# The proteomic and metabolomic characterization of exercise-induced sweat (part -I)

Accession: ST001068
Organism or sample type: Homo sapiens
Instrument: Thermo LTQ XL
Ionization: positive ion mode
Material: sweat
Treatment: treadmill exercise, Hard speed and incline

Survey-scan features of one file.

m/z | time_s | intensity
186.873 | 5 | 1.5e5
186.870 | 7 | 1.4e5
87.091 | 7 | 1.2e5
124.087 | 11 | 1.5e5
87.091 | 19 | 1.4e5
124.087 | 20 | 1.4e5
87.092 | 22 | 1.2e5
116.070 | 24 | 1.3e5
116.071 | 30 | 1.2e5
124.086 | 30 | 1.2e5
328.214 | 33 | 1.8e5
322.295 | 34 | 3.7e5
366.320 | 34 | 3.1e5
350.325 | 34 | 2.2e5
416.269 | 34 | 2.1e5
105.042 | 34 | 4.5e5
163.133 | 34 | 2.7e5
64.016 | 35 | 2.8e6
321.226 | 35 | 3.6e5
338.253 | 35 | 7.7e5
382.279 | 35 | 7.4e5
500.377 | 35 | 5.0e5
426.305 | 35 | 4.7e5
470.331 | 35 | 4.6e5
180.159 | 35 | 1.5e5
442.336 | 35 | 8.1e5
500.380 | 35 | 4.4e5
432.235 | 35 | 2.1e5
224.185 | 35 | 1.7e5
514.357 | 35 | 4.3e5
384.295 | 36 | 6.2e5
367.267 | 36 | 1.6e5
309.227 | 36 | 5.3e5
207.159 | 36 | 2.3e5
326.253 | 36 | 4.6e5
238.120 | 36 | 3.3e5
251.185 | 36 | 1.0e6
268.213 | 36 | 1.8e5
273.168 | 36 | 1.9e5
90.055 | 37 | 1.2e5
